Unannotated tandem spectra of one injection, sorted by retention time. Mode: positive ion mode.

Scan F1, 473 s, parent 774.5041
m/z | Rel. Int.
:-: | :-:
774.5033 | 100
772.5206 | 6
772.0193 | 5
739.9498 | 2
727.4322 | 2
703.4750 | 2
618.1425 | 2
234.1287 | 2
117.0868 | 3
89.0581 | 3

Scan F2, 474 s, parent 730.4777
m/z | Rel. Int.
:-: | :-:
730.4749 | 100
728.5005 | 6
728.0018 | 7
719.9944 | 1
265.1651 | 2
221.1356 | 2
177.1117 | 3
155.0991 | 1
133.0843 | 2
89.0591 | 2

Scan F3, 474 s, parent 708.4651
m/z | Rel. Int.
:-: | :-:
708.4639 | 100
706.4901 | 5
705.9875 | 7
705.4987 | 4
704.4987 | 2
697.4734 | 1
243.1538 | 1
177.1113 | 2
133.0873 | 2
89.0593 | 2

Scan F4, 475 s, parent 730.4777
m/z | Rel. Int.
:-: | :-:
730.4764 | 100
728.5019 | 7
728.0029 | 6
311.2986 | 1
254.1375 | 1
199.1213 | 1
177.1111 | 1
166.0930 | 1
133.0845 | 2
117.0913 | 1

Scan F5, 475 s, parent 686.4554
m/z | Rel. Int.
:-: | :-:
686.4498 | 100
684.4841 | 2
683.9689 | 5
342.3447 | 1
265.1676 | 1
221.1422 | 1
177.1099 | 4
155.0971 | 2
133.0842 | 6
89.0579 | 1

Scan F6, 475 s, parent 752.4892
m/z | Rel. Int.
:-: | :-:
752.4883 | 100
750.5053 | 6
750.0121 | 11
749.5266 | 7
748.5275 | 12
708.9692 | 2
708.4562 | 2
686.4475 | 2
133.0817 | 2
117.0921 | 2

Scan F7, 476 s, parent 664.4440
m/z | Rel. Int.
:-: | :-:
664.4370 | 100
662.4641 | 3
661.9653 | 2
661.4770 | 5
660.4664 | 1
243.1553 | 1
221.1396 | 3
177.1128 | 3
133.0870 | 5
89.0573 | 3

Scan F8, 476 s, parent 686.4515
m/z | Rel. Int.
:-: | :-:
686.4505 | 100
684.4707 | 4
683.9750 | 5
675.4650 | 1
243.1530 | 1
221.1377 | 1
199.1219 | 1
177.1114 | 3
133.0834 | 2
89.0587 | 1

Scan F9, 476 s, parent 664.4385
m/z | Rel. Int.
:-: | :-:
664.4384 | 100
662.4615 | 4
661.9577 | 3
661.4727 | 3
221.1371 | 2
210.1168 | 1
177.1145 | 1
155.1000 | 1
133.0843 | 3
89.0582 | 3

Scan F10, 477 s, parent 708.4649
m/z | Rel. Int.
:-: | :-:
708.4639 | 100
706.4911 | 5
705.9883 | 5
705.4718 | 2
704.4854 | 2
664.4335 | 2
309.1906 | 2
221.1341 | 1
199.1231 | 1
89.0598 | 3

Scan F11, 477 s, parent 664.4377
m/z | Rel. Int.
:-: | :-:
664.4372 | 100
662.4655 | 4
661.9599 | 6
661.4772 | 3
653.4491 | 2
265.1674 | 1
199.1240 | 2
177.1108 | 2
133.0855 | 3
89.0566 | 2

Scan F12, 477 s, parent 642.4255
m/z | Rel. Int.
:-: | :-:
642.4241 | 100
640.4580 | 2
639.9503 | 3
631.4279 | 3
341.3439 | 2
243.1523 | 2
221.1356 | 2
177.1111 | 2
133.0849 | 7
89.0588 | 4

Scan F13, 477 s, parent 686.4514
m/z | Rel. Int.
:-: | :-:
686.4504 | 100
684.4639 | 4
683.9714 | 6
642.9274 | 1
243.1552 | 1
221.1386 | 2
177.1099 | 2
155.0956 | 1
133.0836 | 4
89.0588 | 1

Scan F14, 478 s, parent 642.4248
m/z | Rel. Int.
:-: | :-:
642.4235 | 100
640.4468 | 3
639.9494 | 3
632.4336 | 1
631.9329 | 1
221.1401 | 1
199.1243 | 1
177.1121 | 3
133.0842 | 2
89.0586 | 2

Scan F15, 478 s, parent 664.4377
m/z | Rel. Int.
:-: | :-:
664.4364 | 100
662.4546 | 4
661.9613 | 4
661.4751 | 3
660.4698 | 1
653.9420 | 1
221.1374 | 1
144.0746 | 1
133.0877 | 4
89.0588 | 3

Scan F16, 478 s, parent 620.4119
m/z | Rel. Int.
:-: | :-:
620.4109 | 100
558.0159 | 10
540.0044 | 28
477.9910 | 9
475.9980 | 7
455.9867 | 7
413.9768 | 8
393.9695 | 7
247.9308 | 7
245.9351 | 10

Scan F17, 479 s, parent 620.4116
m/z | Rel. Int.
:-: | :-:
620.4119 | 100
558.0196 | 5
540.0069 | 13
477.9893 | 6
455.9847 | 4
413.9764 | 4
393.9715 | 4
331.9538 | 4
246.9212 | 4
245.9376 | 5

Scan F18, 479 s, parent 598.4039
m/z | Rel. Int.
:-: | :-:
598.3994 | 100
596.4351 | 3
587.9099 | 2
587.4067 | 3
221.1399 | 3
199.1302 | 3
177.1109 | 3
155.0983 | 2
133.0841 | 5
89.0582 | 5

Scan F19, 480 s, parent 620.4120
m/z | Rel. Int.
:-: | :-:
620.4103 | 100
617.9354 | 4
558.0137 | 4
540.0041 | 11
477.9885 | 5
475.9933 | 4
413.9760 | 4
393.9684 | 4
331.9519 | 5
245.9341 | 3

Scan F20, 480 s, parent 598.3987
m/z | Rel. Int.
:-: | :-:
598.3976 | 100
596.4191 | 2
595.9241 | 2
587.9062 | 1
587.4100 | 1
221.1377 | 1
177.1091 | 2
155.1003 | 1
133.0831 | 2
89.0581 | 3

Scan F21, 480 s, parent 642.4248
m/z | Rel. Int.
:-: | :-:
642.4238 | 100
640.4474 | 3
639.9569 | 3
632.9706 | 1
631.4343 | 2
402.2971 | 1
265.1700 | 1
210.1196 | 1
177.1131 | 1
89.0594 | 3

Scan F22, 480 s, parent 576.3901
m/z | Rel. Int.
:-: | :-:
576.3854 | 100
574.4276 | 2
573.4172 | 3
565.3815 | 2
450.2918 | 2
265.1634 | 3
199.1218 | 2
177.1107 | 3
133.0853 | 6
89.0580 | 4

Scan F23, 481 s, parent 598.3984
m/z | Rel. Int.
:-: | :-:
598.3983 | 100
596.4205 | 2
595.9199 | 2
587.9093 | 1
587.4083 | 2
243.1500 | 1
199.1261 | 1
177.1101 | 2
133.0852 | 2
89.0579 | 2

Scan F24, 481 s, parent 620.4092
m/z | Rel. Int.
:-: | :-:
620.4120 | 100
558.0181 | 12
540.0052 | 29
477.9889 | 8
475.9925 | 8
413.9764 | 8
393.9707 | 10
331.9549 | 8
274.9317 | 7
245.9372 | 9

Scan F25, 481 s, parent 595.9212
m/z | Rel. Int.
:-: | :-:
595.9189 | 82
587.4050 | 36
583.5599 | 26
310.3042 | 18
243.1459 | 23
221.1321 | 24
188.1032 | 30
177.1070 | 50
133.0856 | 100
89.0581 | 49

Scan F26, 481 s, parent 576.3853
m/z | Rel. Int.
:-: | :-:
576.3851 | 100
574.4090 | 1
573.9091 | 3
573.4272 | 1
565.9001 | 1
565.3889 | 1
177.1130 | 2
166.0888 | 1
133.0852 | 2
89.0603 | 2

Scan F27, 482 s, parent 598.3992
m/z | Rel. Int.
:-: | :-:
598.3974 | 100
596.4244 | 2
595.9100 | 1
587.4131 | 2
276.1508 | 1
232.1281 | 1
199.1224 | 1
146.0942 | 1
133.0847 | 2
89.0579 | 2

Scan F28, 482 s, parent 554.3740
m/z | Rel. Int.
:-: | :-:
554.3724 | 100
552.3880 | 3
551.8901 | 1
543.3818 | 2
419.2273 | 1
265.1659 | 2
177.1115 | 3
133.0838 | 7
89.0583 | 4
85.1013 | 1

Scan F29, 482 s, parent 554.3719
m/z | Rel. Int.
:-: | :-:
554.3718 | 100
552.3933 | 2
551.8854 | 2
243.1522 | 2
221.1380 | 2
210.1158 | 1
199.1270 | 1
177.1097 | 2
133.0853 | 3
89.0591 | 3

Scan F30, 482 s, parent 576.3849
m/z | Rel. Int.
:-: | :-:
576.3840 | 100
574.4166 | 1
573.3829 | 1
565.8923 | 1
565.3928 | 1
516.9240 | 1
254.1384 | 1
177.1121 | 3
155.1048 | 1
133.0860 | 3

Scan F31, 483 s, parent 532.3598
m/z | Rel. Int.
:-: | :-:
532.3578 | 100
529.8788 | 1
406.2587 | 1
395.2189 | 1
336.2572 | 1
177.1127 | 3
133.0879 | 3
89.0579 | 3
83.0844 | 2
80.0520 | 1

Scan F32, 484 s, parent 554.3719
m/z | Rel. Int.
:-: | :-:
554.3728 | 100
552.8284 | 1
551.4126 | 2
543.8877 | 2
276.1609 | 1
232.1409 | 1
210.1179 | 2
177.1111 | 2
89.0592 | 3
85.1026 | 1

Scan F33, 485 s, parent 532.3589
m/z | Rel. Int.
:-: | :-:
532.3578 | 100
529.8763 | 1
521.3736 | 2
293.2134 | 1
276.1552 | 2
221.1421 | 2
177.1137 | 3
155.0988 | 1
133.0850 | 4
89.0593 | 2

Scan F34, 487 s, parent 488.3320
m/z | Rel. Int.
:-: | :-:
488.3320 | 100
477.3386 | 2
235.1252 | 1
221.1471 | 1
188.1040 | 1
177.1093 | 4
171.0579 | 1
155.0985 | 2
133.0842 | 2
89.0604 | 4

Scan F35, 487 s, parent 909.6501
m/z | Rel. Int.
:-: | :-:
909.6486 | 100
907.6455 | 2
876.8875 | 1
825.4535 | 2
746.9794 | 1
586.3884 | 1
509.3432 | 1
472.8631 | 1
295.2075 | 1
184.0707 | 1

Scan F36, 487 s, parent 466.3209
m/z | Rel. Int.
:-: | :-:
466.3179 | 100
413.8187 | 4
399.2814 | 4
279.2309 | 4
221.1318 | 9
192.1056 | 5
184.8863 | 4
177.1093 | 15
109.0965 | 4
89.0588 | 13

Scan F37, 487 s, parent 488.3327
m/z | Rel. Int.
:-: | :-:
488.3317 | 100
478.3271 | 2
477.8416 | 2
431.2830 | 2
357.0314 | 2
351.1924 | 3
254.1437 | 4
221.1353 | 3
133.0857 | 2
89.0586 | 2

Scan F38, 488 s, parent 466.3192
m/z | Rel. Int.
:-: | :-:
466.3185 | 100
463.3960 | 3
463.3098 | 5
210.1247 | 3
177.1162 | 3
155.0986 | 6
133.0871 | 4
124.0732 | 3
102.0715 | 6
89.0605 | 6

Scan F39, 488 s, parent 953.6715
m/z | Rel. Int.
:-: | :-:
953.6790 | 100
950.9853 | 2
950.6667 | 3
949.7627 | 4
931.5078 | 2
614.0186 | 2
575.5106 | 3
339.2136 | 3
259.0211 | 3
205.1930 | 3

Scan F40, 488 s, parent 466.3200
m/z | Rel. Int.
:-: | :-:
466.3164 | 100
437.9898 | 4
374.9388 | 4
367.0114 | 5
249.0036 | 5
243.1610 | 5
238.0411 | 5
232.1297 | 4
197.0788 | 4
89.0589 | 16

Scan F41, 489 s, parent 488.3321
m/z | Rel. Int.
:-: | :-:
488.3310 | 100
472.6831 | 4
351.7021 | 4
303.1385 | 4
254.1315 | 4
177.1166 | 5
175.0912 | 4
155.0957 | 6
133.0871 | 8
102.0665 | 4

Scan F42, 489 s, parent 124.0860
m/z | Rel. Int.
:-: | :-:
124.0877 | 100
107.0600 | 5

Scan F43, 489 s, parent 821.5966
m/z | Rel. Int.
:-: | :-:
821.6018 | 100
819.5851 | 2
717.3973 | 2
649.0374 | 1
560.0831 | 1
535.5603 | 1
483.3499 | 1
474.0276 | 1
415.2665 | 1
355.2726 | 1

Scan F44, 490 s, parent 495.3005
m/z | Rel. Int.
:-: | :-:
495.3001 | 100
493.2337 | 3
467.8560 | 4
399.2754 | 3
310.3163 | 13
242.8562 | 3
219.2088 | 3
163.0183 | 3

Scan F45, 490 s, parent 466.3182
m/z | Rel. Int.
:-: | :-:
466.3214 | 100
464.4380 | 5
435.0838 | 5
395.2249 | 7
300.0689 | 5
264.8416 | 6
221.1278 | 7
213.1431 | 6
199.1364 | 5
133.0876 | 8

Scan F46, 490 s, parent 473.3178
m/z | Rel. Int.
:-: | :-:
473.3210 | 100
418.2489 | 6
417.2541 | 30
371.2364 | 6
362.1971 | 16
361.1952 | 74
306.1345 | 8
305.1313 | 25
250.0710 | 6
249.0668 | 33

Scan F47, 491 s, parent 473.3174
m/z | Rel. Int.
:-: | :-:
473.3192 | 79
417.2555 | 48
416.2022 | 8
371.1819 | 9
362.1904 | 29
361.1916 | 100
306.1274 | 7
305.1315 | 43
249.0668 | 36
229.0952 | 6

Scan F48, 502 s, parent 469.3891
m/z | Rel. Int.
:-: | :-:
469.3896 | 100
466.3804 | 6
413.2602 | 12
397.9265 | 7
376.0313 | 7
303.8076 | 7
284.8163 | 12
282.8045 | 7
253.1666 | 9
82.9419 | 8

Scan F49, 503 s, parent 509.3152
m/z | Rel. Int.
:-: | :-:
507.2309 | 55
491.2739 | 100
481.8152 | 67
441.7253 | 57
387.1671 | 60
361.3508 | 55
320.9737 | 52
209.0750 | 52
205.0430 | 50
202.0355 | 57

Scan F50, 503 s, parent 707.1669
m/z | Rel. Int.
:-: | :-:
707.1699 | 100
705.3194 | 10
497.3170 | 7
301.0609 | 7
300.0884 | 6
240.8810 | 9
208.9127 | 6
207.1068 | 6
184.0733 | 6
159.1375 | 8

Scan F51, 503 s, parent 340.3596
m/z | Rel. Int.
:-: | :-:
340.3592 | 100
338.3373 | 11
321.3198 | 18
281.1796 | 7
278.8697 | 6
252.2385 | 5
173.0389 | 6
144.1422 | 8
95.0839 | 8
95.0465 | 6

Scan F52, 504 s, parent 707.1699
m/z | Rel. Int.
:-: | :-:
707.1701 | 100
644.7677 | 4
471.3026 | 3
431.0908 | 3
420.2538 | 3
357.0627 | 3
355.0679 | 3
278.8463 | 3
225.1587 | 3
224.0672 | 5

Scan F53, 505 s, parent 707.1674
m/z | Rel. Int.
:-: | :-:
707.1674 | 100
634.4291 | 5
582.9568 | 6
373.0987 | 5
372.1143 | 5
357.0647 | 12
328.9667 | 5
299.0614 | 8
266.9503 | 5
207.0404 | 6

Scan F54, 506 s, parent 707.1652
m/z | Rel. Int.
:-: | :-:
707.1700 | 100
469.2244 | 9
431.0579 | 6
373.0993 | 8
357.0702 | 8
341.2813 | 8
267.0261 | 8
205.1780 | 9
167.0587 | 8
140.0824 | 6

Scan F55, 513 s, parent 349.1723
m/z | Rel. Int.
:-: | :-:
347.2156 | 34
347.1874 | 44
347.1531 | 100
325.8830 | 27
322.9247 | 41
291.1573 | 88
266.9824 | 42
215.1000 | 29
200.9918 | 54

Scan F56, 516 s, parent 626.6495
m/z | Rel. Int.
:-: | :-:
625.0312 | 6
624.0317 | 39
623.0328 | 100
622.0291 | 6
559.0166 | 7
541.0120 | 16
393.9647 | 7
264.9287 | 6
245.9359 | 12
190.9000 | 8

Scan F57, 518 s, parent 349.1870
m/z | Rel. Int.
:-: | :-:
349.1820 | 100
347.1960 | 6
290.8990 | 5
209.0861 | 7
140.9069 | 6
109.0504 | 12

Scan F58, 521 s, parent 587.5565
m/z | Rel. Int.
:-: | :-:
586.0446 | 100
585.4744 | 17
558.9886 | 18
558.0074 | 37
341.2932 | 17
303.2845 | 13
245.9281 | 19
217.0701 | 19
178.8970 | 16
82.9432 | 16

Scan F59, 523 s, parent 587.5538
m/z | Rel. Int.
:-: | :-:
587.5513 | 100
586.0512 | 39
559.0358 | 6
558.0143 | 20
475.9940 | 7
255.0866 | 6
252.9994 | 8
235.1469 | 7
190.9081 | 12
82.9441 | 10

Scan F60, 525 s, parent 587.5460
m/z | Rel. Int.
:-: | :-:
587.5501 | 100
586.0427 | 33
558.0112 | 24
549.3453 | 6
548.5291 | 6
389.2766 | 6
380.2425 | 6
327.1376 | 5
242.8387 | 6
82.9536 | 5

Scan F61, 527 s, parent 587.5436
m/z | Rel. Int.
:-: | :-:
587.5513 | 100
571.0745 | 7
558.0155 | 20
375.2439 | 6
331.9349 | 6
326.7952 | 10
227.9357 | 6
203.0471 | 7
173.0784 | 7
80.9453 | 11

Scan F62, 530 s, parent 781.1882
m/z | Rel. Int.
:-: | :-:
781.1898 | 100
447.1362 | 6
373.1033 | 6
371.1055 | 7
357.0582 | 8
356.0739 | 8
337.9032 | 7
286.0060 | 7
269.9859 | 7
184.8861 | 6

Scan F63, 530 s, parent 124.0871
m/z | Rel. Int.
:-: | :-:
124.0859 | 100
124.0608 | 3
123.9288 | 1
123.0908 | 11

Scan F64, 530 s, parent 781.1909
m/z | Rel. Int.
:-: | :-:
781.1845 | 100
779.5790 | 8
732.5292 | 4
726.1512 | 5
382.4443 | 5
372.1045 | 7
359.0213 | 4
299.0694 | 5
298.0845 | 4
285.0090 | 10

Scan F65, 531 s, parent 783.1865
m/z | Rel. Int.
:-: | :-:
783.1909 | 60
781.1904 | 100
485.3642 | 7
474.1707 | 7
452.7105 | 7
384.7440 | 13
373.0984 | 9
333.1582 | 7
302.1392 | 8
223.0998 | 9

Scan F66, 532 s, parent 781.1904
m/z | Rel. Int.
:-: | :-:
781.1866 | 100
720.0555 | 8
563.2380 | 8
495.0115 | 9
470.3213 | 11
446.1219 | 12
337.2007 | 8
330.9823 | 10
299.1880 | 9
258.8726 | 10

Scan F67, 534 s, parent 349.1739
m/z | Rel. Int.
:-: | :-:
347.1726 | 100
243.8767 | 46
235.1329 | 37
196.9810 | 48
175.1103 | 46
121.0978 | 50
109.1189 | 72

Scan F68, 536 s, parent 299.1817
m/z | Rel. Int.
:-: | :-:
299.1829 | 100
282.2870 | 6
258.1703 | 6
253.9071 | 5
246.9053 | 6
223.1326 | 6
184.8848 | 8
165.0550 | 6
145.0995 | 9
109.1008 | 8

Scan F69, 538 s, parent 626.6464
m/z | Rel. Int.
:-: | :-:
625.0295 | 8
624.0350 | 44
623.0303 | 100
541.0122 | 12
539.9987 | 6
477.9893 | 5
291.9404 | 6
290.9439 | 5
247.9347 | 8
190.9012 | 13

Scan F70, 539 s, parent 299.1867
m/z | Rel. Int.
:-: | :-:
299.1827 | 100
284.1683 | 5
283.1730 | 9
282.2784 | 5
281.1396 | 4
255.1805 | 4
185.0319 | 5
184.8905 | 10
89.0605 | 6

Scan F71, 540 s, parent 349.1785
m/z | Rel. Int.
:-: | :-:
349.1822 | 100
347.1563 | 12
307.0233 | 5
222.1026 | 4
212.9204 | 6
184.0962 | 6
124.0905 | 5

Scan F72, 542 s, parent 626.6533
m/z | Rel. Int.
:-: | :-:
625.0374 | 7
624.0317 | 38
623.0322 | 100
541.0081 | 12
243.9432 | 5
208.9108 | 4
190.9020 | 17

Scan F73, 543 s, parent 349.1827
m/z | Rel. Int.
:-: | :-:
349.1804 | 100
347.2280 | 5
347.1632 | 15
293.1172 | 6
282.9823 | 4
263.1142 | 5
223.0888 | 5
185.0720 | 4
173.9976 | 9
123.0187 | 5

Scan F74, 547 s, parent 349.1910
m/z | Rel. Int.
:-: | :-:
347.1629 | 100
347.1200 | 42
347.0735 | 34
186.8987 | 42
161.0674 | 45

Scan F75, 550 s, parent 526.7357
m/z | Rel. Int.
:-: | :-:
507.1551 | 9
428.7088 | 9
210.9050 | 9
209.8899 | 8
208.9116 | 16
206.9200 | 14
191.9003 | 9
190.9013 | 100
139.0725 | 8
127.1420 | 8

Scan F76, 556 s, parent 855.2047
m/z | Rel. Int.
:-: | :-:
855.2035 | 100
447.1195 | 13
446.1138 | 8
445.1160 | 10
372.0898 | 8
299.0645 | 16
297.0736 | 7
268.9643 | 12
224.0632 | 8
190.8984 | 14

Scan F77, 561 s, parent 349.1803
m/z | Rel. Int.
:-: | :-:
349.1800 | 100
347.1874 | 5
347.1581 | 3
303.8555 | 3
282.1879 | 3
277.1049 | 3
268.1195 | 2
216.9224 | 2
82.9392 | 3

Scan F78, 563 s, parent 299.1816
m/z | Rel. Int.
:-: | :-:
299.1828 | 100
253.1743 | 25
231.0978 | 6
190.8905 | 9
184.9045 | 8
176.0914 | 8
137.0531 | 8
132.9781 | 9
117.9584 | 6
107.0722 | 9

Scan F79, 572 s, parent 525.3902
m/z | Rel. Int.
:-: | :-:
525.3886 | 55
522.8785 | 6
522.5938 | 7
429.3136 | 8
335.2196 | 8
208.9075 | 6
192.9956 | 7
190.9003 | 100
188.9085 | 9
132.9911 | 10

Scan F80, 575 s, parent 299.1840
m/z | Rel. Int.
:-: | :-:
299.1818 | 100
283.1767 | 17
239.1126 | 7
233.0427 | 6
201.1403 | 5
184.8919 | 11
178.9047 | 6
153.0945 | 5
147.9925 | 5
90.9732 | 5

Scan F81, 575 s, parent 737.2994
m/z | Rel. Int.
:-: | :-:
571.4385 | 9
571.3972 | 11
570.4294 | 10
570.3851 | 37
569.3786 | 100
457.2546 | 11
406.8875 | 10
405.1916 | 9
365.2333 | 10
90.9802 | 10

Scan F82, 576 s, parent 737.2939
m/z | Rel. Int.
:-: | :-:
571.3834 | 7
570.3828 | 25
569.3836 | 100
514.3862 | 6
457.2534 | 10
424.2774 | 5
355.8733 | 5
352.9984 | 4
245.0953 | 6
90.9777 | 10

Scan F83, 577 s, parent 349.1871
m/z | Rel. Int.
:-: | :-:
349.1843 | 100
347.1698 | 13
347.1254 | 3
332.9762 | 4
303.1880 | 3
303.0851 | 3
211.8659 | 3
181.0736 | 5
151.0754 | 4

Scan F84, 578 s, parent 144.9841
m/z | Rel. Int.
:-: | :-:
132.9630 | 7
131.9621 | 14
123.9713 | 8
121.9650 | 100
116.9759 | 4

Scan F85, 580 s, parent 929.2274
m/z | Rel. Int.
:-: | :-:
929.2244 | 100
927.2231 | 10
761.1389 | 8
445.1106 | 9
372.1023 | 8
355.9767 | 8
355.0621 | 12
300.0561 | 16
267.0047 | 14
226.0353 | 11

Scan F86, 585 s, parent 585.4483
m/z | Rel. Int.
:-: | :-:
585.4490 | 100
558.0262 | 8
414.3431 | 5
349.9712 | 5
250.8734 | 5
248.8646 | 8
190.8977 | 7
185.0916 | 5
176.9917 | 6
125.0326 | 5

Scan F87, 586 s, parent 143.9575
m/z | Rel. Int.
:-: | :-:
131.9594 | 17
121.9646 | 100
114.9554 | 4
102.0673 | 6

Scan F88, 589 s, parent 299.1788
m/z | Rel. Int.
:-: | :-:
299.1823 | 100
297.1783 | 5
297.1487 | 7
274.9762 | 5
254.1785 | 12
253.1759 | 8
233.0635 | 6
213.1132 | 6
184.8857 | 5
148.9644 | 6

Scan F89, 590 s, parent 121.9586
m/z | Rel. Int.
:-: | :-:
107.0585 | 100

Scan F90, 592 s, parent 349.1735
m/z | Rel. Int.
:-: | :-:
347.1719 | 100
343.9780 | 23
307.1564 | 27
293.1693 | 25
293.0520 | 24
237.0951 | 46
231.0581 | 32
80.9454 | 38

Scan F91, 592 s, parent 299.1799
m/z | Rel. Int.
:-: | :-:
299.1810 | 100
297.2390 | 6
297.2096 | 6
283.1762 | 5
255.1712 | 5
253.1884 | 5
232.0457 | 6
221.0068 | 4
185.1248 | 7
183.1017 | 5

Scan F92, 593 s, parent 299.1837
m/z | Rel. Int.
:-: | :-:
299.1826 | 100
284.1845 | 6
277.9674 | 6
264.0827 | 5
253.1781 | 15
252.8807 | 8
195.1183 | 8
131.0781 | 6
129.9847 | 8
90.9756 | 5

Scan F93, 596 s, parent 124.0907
m/z | Rel. Int.
:-: | :-:
83.0574 | 100

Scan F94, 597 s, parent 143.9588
m/z | Rel. Int.
:-: | :-:
131.9603 | 22
126.9637 | 6
121.9656 | 100
84.0810 | 5

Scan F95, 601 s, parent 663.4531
m/z | Rel. Int.
:-: | :-:
663.4582 | 100
608.4009 | 9
607.3911 | 39
552.3346 | 16
551.3312 | 32
496.2730 | 20
495.2646 | 34
439.2012 | 9
383.1433 | 27
327.0802 | 28

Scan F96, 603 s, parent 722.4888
m/z | Rel. Int.
:-: | :-:
686.4401 | 29
685.4348 | 100
664.4640 | 9
663.4579 | 14
607.3953 | 6
551.3319 | 5
495.2688 | 5
439.2022 | 4
383.1365 | 5
251.0441 | 4

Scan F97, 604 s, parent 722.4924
m/z | Rel. Int.
:-: | :-:
686.4379 | 22
685.4360 | 100
664.4540 | 9
663.4498 | 24
607.3895 | 7
551.3300 | 8
495.2697 | 4
440.2109 | 4

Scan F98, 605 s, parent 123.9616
m/z | Rel. Int.
:-: | :-:
115.9661 | 45
107.0608 | 88
83.0604 | 100

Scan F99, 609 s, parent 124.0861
m/z | Rel. Int.
:-: | :-:
124.0856 | 100
117.9592 | 1
116.9744 | 2
83.0598 | 2

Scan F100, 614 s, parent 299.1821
m/z | Rel. Int.
:-: | :-:
299.1823 | 100
297.1890 | 6
258.0263 | 6
255.0552 | 5
253.1774 | 10
243.0915 | 5
213.0110 | 7
172.0291 | 6
162.9923 | 7
132.0831 | 5
